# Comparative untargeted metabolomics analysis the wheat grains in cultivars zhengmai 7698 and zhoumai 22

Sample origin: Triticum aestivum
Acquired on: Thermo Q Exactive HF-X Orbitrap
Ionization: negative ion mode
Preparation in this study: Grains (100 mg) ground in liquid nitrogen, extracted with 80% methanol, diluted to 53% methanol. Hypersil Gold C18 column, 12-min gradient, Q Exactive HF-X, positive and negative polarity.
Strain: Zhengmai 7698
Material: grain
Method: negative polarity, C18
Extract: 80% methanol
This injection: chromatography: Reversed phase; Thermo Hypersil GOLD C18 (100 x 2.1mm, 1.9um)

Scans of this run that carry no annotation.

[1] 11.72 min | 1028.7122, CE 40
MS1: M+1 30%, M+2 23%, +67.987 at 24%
MZ, abundance
81.9645, 19
156.1376, 21
198.0449, 20
300.9478, 36
301.0014, 100
301.0659, 21
369.3274, 25
435.2850, 23
710.3871, 31
727.6989, 25

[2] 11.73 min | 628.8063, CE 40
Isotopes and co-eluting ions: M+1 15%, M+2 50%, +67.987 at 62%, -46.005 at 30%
MZ, abundance
58.0381, 25
131.9040, 24
174.9553, 23
300.9669, 51
301.0088, 100
424.8480, 31

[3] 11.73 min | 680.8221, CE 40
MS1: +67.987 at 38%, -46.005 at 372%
MZ, abundance
172.2173, 17
300.9952, 100
534.1419, 19
631.3148, 18

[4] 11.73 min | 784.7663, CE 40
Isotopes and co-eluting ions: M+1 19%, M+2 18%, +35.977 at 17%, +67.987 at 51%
MZ, abundance
158.9949, 25
300.9671, 47
301.0088, 100
408.3762, 27
456.2709, 27
594.0659, 26
688.1705, 33
711.0648, 32

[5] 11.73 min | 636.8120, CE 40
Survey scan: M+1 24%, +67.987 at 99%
MZ, abundance
146.9616, 21
174.9569, 38
185.8789, 17
299.2142, 19
300.9948, 100

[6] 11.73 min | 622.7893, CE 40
MZ, abundance
55.0843, 26
140.8353, 26
164.9280, 34
300.9682, 93
301.0119, 100
336.2086, 28
547.8746, 28
620.2988, 30

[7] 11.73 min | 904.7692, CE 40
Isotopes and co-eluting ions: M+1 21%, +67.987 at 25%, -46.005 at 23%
MZ, abundance
73.9296, 26
300.9713, 100
301.0149, 82
443.9894, 31
516.4747, 27
548.5099, 28
711.7386, 48
747.7885, 29

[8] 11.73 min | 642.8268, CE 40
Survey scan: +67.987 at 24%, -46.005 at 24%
MZ, abundance
52.3949, 30
54.1987, 27
81.8540, 30
88.3751, 29
95.0337, 27
114.6812, 30
221.6253, 67
221.6468, 54
300.9991, 100

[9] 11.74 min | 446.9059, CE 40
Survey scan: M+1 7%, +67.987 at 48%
MZ, abundance
118.9662, 4
146.9602, 47
174.9554, 100
178.9498, 2
242.9434, 45
300.9724, 6
301.0155, 4
310.8620, 3
310.9360, 7

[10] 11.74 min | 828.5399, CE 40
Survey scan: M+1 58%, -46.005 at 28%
MZ, abundance
91.0216, 38
112.9854, 85
234.8181, 42
300.9782, 100
301.0123, 42
529.9279, 39

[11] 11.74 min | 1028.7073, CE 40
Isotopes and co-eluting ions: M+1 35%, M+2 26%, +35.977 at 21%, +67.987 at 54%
MZ, abundance
193.8911, 12
300.9955, 100
710.5505, 32
746.7433, 11

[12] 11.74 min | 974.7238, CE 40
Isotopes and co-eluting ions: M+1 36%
MZ, abundance
86.9185, 26
111.9803, 19
279.2369, 32
300.9918, 100
303.2308, 24
303.2743, 19
345.6868, 19
407.4445, 19
506.5831, 18
603.3411, 22
710.5706, 35
773.5802, 27
974.7293, 24

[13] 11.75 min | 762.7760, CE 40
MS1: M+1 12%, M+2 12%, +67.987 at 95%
MZ, abundance
119.9526, 11
146.9620, 17
151.8987, 13
174.9572, 32
180.0947, 12
277.2170, 60
300.9850, 100
304.9164, 22
392.0744, 16
471.7636, 14
555.2772, 15
651.3050, 14
710.1812, 30

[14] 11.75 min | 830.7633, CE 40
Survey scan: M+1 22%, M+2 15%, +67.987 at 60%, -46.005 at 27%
MZ, abundance
174.9580, 26
300.9644, 32
301.0061, 100
710.2216, 21
710.3343, 28
819.1081, 20

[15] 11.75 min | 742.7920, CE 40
MZ, abundance
78.9579, 15
152.9963, 5
168.0439, 3
255.2331, 40
279.2009, 3
279.2330, 100
280.2408, 6
281.2509, 4
282.2546, 2
300.9791, 10
480.3177, 5
711.2305, 4

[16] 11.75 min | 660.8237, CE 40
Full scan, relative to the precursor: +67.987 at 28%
MZ, abundance
79.0902, 30
121.0873, 33
271.8474, 30
300.9872, 100

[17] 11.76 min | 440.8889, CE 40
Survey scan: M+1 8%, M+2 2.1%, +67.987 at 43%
MZ, abundance
118.9652, 7
146.9602, 67
160.9759, 2
174.9554, 100
300.9723, 2
304.9141, 98

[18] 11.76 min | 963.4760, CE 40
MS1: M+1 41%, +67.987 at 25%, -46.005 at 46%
MZ, abundance
81.8840, 6
214.2332, 100
300.9904, 29
312.8412, 7

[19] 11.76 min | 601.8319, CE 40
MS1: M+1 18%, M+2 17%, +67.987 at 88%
MZ, abundance
56.0423, 45
102.9771, 37
300.9820, 100
330.3803, 39
340.6552, 38
355.2173, 44
512.0637, 41

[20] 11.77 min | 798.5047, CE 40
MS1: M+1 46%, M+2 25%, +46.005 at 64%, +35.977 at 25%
MZ, abundance
118.9660, 31
300.9797, 100
388.9684, 21
545.0577, 22
614.3583, 25
710.8602, 23

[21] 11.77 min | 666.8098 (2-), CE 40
MZ, abundance
99.9876, 14
142.0079, 14
143.3360, 15
149.6764, 15
174.9577, 14
194.5239, 19
216.9112, 20
216.9364, 100
263.2817, 14
300.9897, 37
333.1638, 14
463.4741, 15

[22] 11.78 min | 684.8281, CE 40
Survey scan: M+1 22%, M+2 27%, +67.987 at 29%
MZ, abundance
174.9566, 18
300.9869, 100
320.8024, 15
410.4524, 14

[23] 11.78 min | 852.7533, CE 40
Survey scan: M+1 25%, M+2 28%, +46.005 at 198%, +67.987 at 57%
MZ, abundance
72.0526, 21
239.8085, 22
300.9729, 100
301.0158, 66
319.9061, 21
645.0062, 23
709.7975, 63

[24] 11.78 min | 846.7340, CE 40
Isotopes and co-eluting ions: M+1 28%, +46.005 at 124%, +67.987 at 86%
MZ, abundance
95.8660, 22
300.9700, 100
301.0131, 99
314.2299, 23
497.0286, 20
543.3840, 22
659.9328, 23
710.2727, 64

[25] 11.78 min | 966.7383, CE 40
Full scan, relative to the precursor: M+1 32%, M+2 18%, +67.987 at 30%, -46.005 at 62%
MZ, abundance
125.9973, 18
300.9372, 18
300.9915, 100
326.7794, 19

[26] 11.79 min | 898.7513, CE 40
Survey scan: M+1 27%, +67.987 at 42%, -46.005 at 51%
MZ, abundance
120.1533, 11
300.9996, 100
326.2448, 16
710.2100, 28

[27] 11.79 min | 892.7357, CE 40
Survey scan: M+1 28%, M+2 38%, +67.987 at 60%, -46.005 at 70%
MZ, abundance
79.0808, 16
84.0344, 16
222.8778, 18
300.9805, 100
343.8854, 17
598.3695, 19
710.4240, 52
781.5244, 26
874.8374, 21

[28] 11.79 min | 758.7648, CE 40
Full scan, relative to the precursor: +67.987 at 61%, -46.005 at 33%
MZ, abundance
190.2382, 26
300.9526, 24
301.0010, 100
362.2157, 29
447.3686, 28
498.8488, 29
640.0230, 28

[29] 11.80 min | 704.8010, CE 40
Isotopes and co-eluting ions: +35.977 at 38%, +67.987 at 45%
MZ, abundance
96.9283, 58
300.9912, 100
628.9143, 57
652.7618, 59

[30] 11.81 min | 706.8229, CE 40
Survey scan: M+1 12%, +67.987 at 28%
MZ, abundance
58.9406, 29
66.0787, 27
154.0794, 26
174.9568, 57
179.9121, 32
215.7774, 28
300.9677, 62
301.0093, 100
434.8760, 55
650.9083, 30

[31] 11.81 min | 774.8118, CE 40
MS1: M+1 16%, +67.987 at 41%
MZ, abundance
92.9887, 17
115.8629, 18
145.8325, 16
300.9761, 100
301.0177, 27
327.0087, 20
651.0584, 22
711.5125, 39

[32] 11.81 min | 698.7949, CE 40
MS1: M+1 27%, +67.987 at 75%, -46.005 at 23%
MZ, abundance
55.0204, 14
77.0136, 14
300.9768, 100
449.5082, 15
551.9325, 15
579.0745, 15
696.2661, 16

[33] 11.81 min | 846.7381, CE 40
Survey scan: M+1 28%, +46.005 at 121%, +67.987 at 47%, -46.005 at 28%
MZ, abundance
92.1117, 25
300.9915, 100
540.6919, 26
747.7991, 25

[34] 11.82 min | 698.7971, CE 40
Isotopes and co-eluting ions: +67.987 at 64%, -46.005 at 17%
MZ, abundance
267.9094, 20
300.9767, 100
301.0172, 41
309.3572, 18
357.0197, 21
440.1160, 23
596.3456, 20
666.3119, 19

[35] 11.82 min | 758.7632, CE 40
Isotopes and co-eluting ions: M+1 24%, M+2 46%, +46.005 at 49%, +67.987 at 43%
MZ, abundance
57.0195, 49
236.0873, 54
300.9670, 100
301.0190, 98
393.4221, 55

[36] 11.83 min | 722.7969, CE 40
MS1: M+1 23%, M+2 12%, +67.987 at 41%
MZ, abundance
108.1449, 35
145.0427, 32
194.8222, 31
245.9214, 32
300.9695, 89
301.0130, 100
711.5551, 54

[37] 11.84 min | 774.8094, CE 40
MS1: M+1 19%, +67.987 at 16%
MZ, abundance
58.9309, 15
89.8649, 17
99.8577, 18
182.0477, 18
278.2875, 21
300.9610, 32
301.0032, 100
321.8455, 18
359.9022, 19
710.6859, 23
710.7998, 20

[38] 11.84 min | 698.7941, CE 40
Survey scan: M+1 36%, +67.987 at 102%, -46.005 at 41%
MZ, abundance
233.8324, 31
262.8441, 36
300.9459, 44
301.0055, 100
301.0626, 31
529.1438, 26
668.1290, 30

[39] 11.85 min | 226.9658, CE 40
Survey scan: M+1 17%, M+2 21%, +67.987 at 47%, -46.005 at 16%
MZ, abundance
79.9568, 5
86.9932, 7
102.9883, 10
110.9746, 74
112.9710, 6
114.9877, 20
130.9825, 79
140.9960, 5
142.9913, 14
150.9150, 4
158.8931, 8
158.9777, 100
162.9982, 16
178.9937, 8
187.0017, 5
206.9900, 10
214.1614, 35
214.1864, 5

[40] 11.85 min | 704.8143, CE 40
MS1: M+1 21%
MZ, abundance
51.3659, 18
62.3762, 28
128.3493, 19
135.2968, 20
217.7266, 100
217.7522, 41
301.0025, 47
524.2001, 23

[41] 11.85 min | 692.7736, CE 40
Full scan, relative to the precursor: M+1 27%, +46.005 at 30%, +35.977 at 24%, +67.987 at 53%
MZ, abundance
129.0183, 14
239.1960, 14
291.9930, 14
300.9962, 100

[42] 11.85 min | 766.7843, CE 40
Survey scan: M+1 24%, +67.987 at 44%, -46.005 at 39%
MZ, abundance
64.0742, 20
99.9392, 22
124.9323, 22
300.9758, 100
455.7047, 20
479.8918, 21
710.7422, 30

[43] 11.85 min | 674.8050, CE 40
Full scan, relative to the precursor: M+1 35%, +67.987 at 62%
MZ, abundance
80.9579, 41
110.1102, 40
300.9679, 100
301.0307, 65
385.3215, 41
482.4628, 49

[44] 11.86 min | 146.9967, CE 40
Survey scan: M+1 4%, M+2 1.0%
MZ, abundance
50.0365, 6
59.9383, 6
90.9709, 13
118.9653, 100
132.9817, 10

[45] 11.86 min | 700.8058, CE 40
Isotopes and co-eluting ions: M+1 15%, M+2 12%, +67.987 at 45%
MZ, abundance
130.9506, 13
146.9613, 32
174.9578, 55
239.8778, 18
300.9800, 100
304.9172, 18
315.9528, 16
333.3474, 16
434.8760, 16

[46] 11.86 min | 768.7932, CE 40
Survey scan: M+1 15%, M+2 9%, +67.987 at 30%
MZ, abundance
121.0266, 12
217.2461, 100
225.0739, 12
257.3103, 12
279.2362, 24
281.2527, 15
300.9894, 32
376.3588, 13
603.0672, 14
689.2548, 14

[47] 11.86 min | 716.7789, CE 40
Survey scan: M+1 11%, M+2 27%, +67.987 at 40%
MZ, abundance
59.0128, 100
89.0237, 72
119.0346, 63
151.9332, 44
214.2645, 54
224.0773, 48
231.9689, 52
300.9760, 96
301.0204, 60
536.5037, 67

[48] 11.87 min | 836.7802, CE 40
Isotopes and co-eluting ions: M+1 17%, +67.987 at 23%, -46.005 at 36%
MZ, abundance
60.9940, 15
96.8774, 16
123.9436, 14
300.9904, 100
582.3646, 15
606.1960, 16

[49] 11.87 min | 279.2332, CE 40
MZ, abundance
92.9668, 4
104.9588, 15
118.9665, 6
120.9541, 12
120.9623, 51
136.9315, 34
146.9603, 29
148.8646, 4
148.9578, 71
164.9266, 79
166.9351, 4
174.9554, 28
194.9321, 7
219.2222, 7
222.9243, 14
250.9196, 29
259.0022, 3
279.2330, 100

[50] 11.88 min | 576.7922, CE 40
MZ, abundance
51.9164, 2
110.9755, 4
118.9661, 4
136.9092, 3
136.9325, 4
146.9602, 59
153.8941, 2
164.9267, 14
174.9554, 100
276.9212, 3
294.8888, 8
300.9825, 14
304.9139, 97
372.9015, 12
424.8499, 5
434.8750, 3
440.8228, 3
440.8910, 2

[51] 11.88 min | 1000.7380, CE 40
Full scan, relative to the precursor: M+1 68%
MZ, abundance
78.9581, 17
133.8362, 7
142.0218, 7
158.8236, 9
158.8377, 9
279.2330, 100
300.9749, 38
301.0169, 21
710.0797, 14
928.1010, 9
1000.7407, 57

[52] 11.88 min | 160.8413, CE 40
MZ, abundance
104.9859, 14
118.9652, 30
132.9809, 100
146.9603, 34
146.9965, 3
160.8414, 64

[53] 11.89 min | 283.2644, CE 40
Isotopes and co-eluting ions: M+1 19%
MZ, abundance
64.9988, 3
108.9876, 16
110.9757, 5
120.9619, 7
138.9292, 7
146.9614, 5
152.9774, 27
166.9256, 7
166.9941, 3
168.9208, 6
184.1945, 4
216.9895, 5
223.0019, 4
254.9162, 4
262.9977, 4
283.2641, 100

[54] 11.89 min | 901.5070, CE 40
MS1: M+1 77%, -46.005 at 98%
MZ, abundance
300.9506, 48
301.0100, 100
324.3454, 32
538.8453, 32
652.6529, 38
710.3740, 31

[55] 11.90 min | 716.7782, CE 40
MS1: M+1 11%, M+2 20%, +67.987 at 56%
MZ, abundance
59.0131, 36
71.0131, 53
89.0239, 35
97.1365, 27
119.0345, 34
241.8675, 26
301.0080, 100
424.4958, 30
636.1451, 32

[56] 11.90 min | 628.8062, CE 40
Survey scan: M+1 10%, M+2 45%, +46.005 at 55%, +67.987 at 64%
MZ, abundance
173.0430, 36
174.9577, 43
300.9718, 100
301.0139, 38
622.4019, 37

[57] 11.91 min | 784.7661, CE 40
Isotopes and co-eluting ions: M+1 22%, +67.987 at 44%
MZ, abundance
86.9489, 31
300.9698, 100
301.0114, 81
418.0119, 35
614.0663, 38
646.9792, 36
710.5443, 42

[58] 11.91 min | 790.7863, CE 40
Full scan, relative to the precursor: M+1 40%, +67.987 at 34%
MZ, abundance
108.9750, 63
240.7896, 57
244.8435, 51
300.9695, 79
301.0201, 100
616.5522, 55
667.7880, 58
710.3434, 56
732.2993, 61

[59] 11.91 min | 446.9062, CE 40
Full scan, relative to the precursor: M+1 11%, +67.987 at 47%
MZ, abundance
92.9194, 3
118.9662, 5
136.9103, 3
146.9602, 50
164.9285, 6
174.9305, 2
174.9553, 100
180.9009, 2
242.9435, 44
294.8904, 6
300.9672, 2
301.0063, 3
304.9165, 2
310.8616, 3
310.9330, 8

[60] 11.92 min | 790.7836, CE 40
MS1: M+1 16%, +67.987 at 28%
MZ, abundance
85.9167, 14
300.9622, 33
301.0054, 100
384.9311, 15
437.5335, 13
711.4090, 25

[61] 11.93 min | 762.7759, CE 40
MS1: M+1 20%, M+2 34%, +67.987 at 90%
MZ, abundance
84.0014, 13
93.8817, 12
300.9837, 100
709.8945, 34

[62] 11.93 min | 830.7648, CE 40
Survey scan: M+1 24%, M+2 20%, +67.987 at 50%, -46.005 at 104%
MZ, abundance
62.4217, 9
79.1850, 8
100.7306, 8
143.7165, 8
188.9344, 8
214.2826, 100
214.3086, 24
227.5578, 8
300.9888, 32
756.3721, 9

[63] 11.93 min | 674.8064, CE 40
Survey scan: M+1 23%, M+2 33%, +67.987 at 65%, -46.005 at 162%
MZ, abundance
97.0660, 14
195.1401, 15
300.9897, 100
339.8460, 17
356.9862, 19
448.9584, 14

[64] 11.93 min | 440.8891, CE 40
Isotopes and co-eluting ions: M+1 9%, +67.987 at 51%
MZ, abundance
118.9650, 6
146.9603, 66
174.9554, 100
300.9883, 4
304.9142, 90

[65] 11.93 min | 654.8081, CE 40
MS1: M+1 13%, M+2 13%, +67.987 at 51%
MZ, abundance
141.1110, 16
146.9615, 20
159.1043, 15
222.0412, 14
300.9907, 100
304.9169, 19
321.9107, 16
381.8250, 15
434.2062, 16

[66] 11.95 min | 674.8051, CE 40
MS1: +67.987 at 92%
MZ, abundance
60.0530, 11
70.9083, 11
102.8580, 12
274.7252, 11
299.1769, 13
300.9968, 100
549.8893, 12
572.3279, 13

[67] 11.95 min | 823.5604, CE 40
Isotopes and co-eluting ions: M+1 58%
MZ, abundance
300.9828, 100
301.0429, 28
302.8543, 28
380.9940, 25
471.6621, 31

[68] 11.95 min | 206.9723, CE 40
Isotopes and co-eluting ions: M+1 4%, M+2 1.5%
MZ, abundance
73.0285, 2
75.0020, 14
118.9920, 65
161.0449, 7
162.9821, 100
206.9723, 49

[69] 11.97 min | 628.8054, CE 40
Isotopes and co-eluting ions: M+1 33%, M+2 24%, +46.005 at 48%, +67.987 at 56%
MZ, abundance
67.9114, 20
68.9285, 19
68.9905, 16
253.0945, 18
300.9920, 100
374.7634, 22
583.1252, 21
599.0512, 22

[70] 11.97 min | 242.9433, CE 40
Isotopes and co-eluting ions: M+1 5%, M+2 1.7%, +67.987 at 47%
MZ, abundance
118.9652, 17
146.9603, 74
174.9555, 100
196.9700, 2

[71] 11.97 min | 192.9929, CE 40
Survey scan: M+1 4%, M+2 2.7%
MZ, abundance
61.0227, 12
90.9324, 6
105.0126, 58
146.9223, 2
149.0027, 100
192.9927, 41

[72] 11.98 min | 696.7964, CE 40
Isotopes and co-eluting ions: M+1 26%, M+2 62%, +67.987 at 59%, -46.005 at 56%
MZ, abundance
91.1267, 42
130.1478, 50
168.8829, 42
171.0571, 45
300.9778, 100
301.0111, 53

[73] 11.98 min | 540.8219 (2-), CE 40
MZ, abundance
82.4198, 13
108.6899, 11
146.9257, 13
146.9624, 38
172.8478, 14
174.9555, 100
255.2332, 69
270.3155, 16
278.9186, 15
300.9955, 69
304.9201, 40
320.8891, 15
404.8603, 13
480.3111, 59
684.2891, 13
712.0941, 22

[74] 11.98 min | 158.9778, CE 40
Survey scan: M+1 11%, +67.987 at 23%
MZ, abundance
70.9977, 6
86.9926, 12
102.9876, 29
114.9877, 9
130.9826, 100
144.9979, 2
158.9776, 8
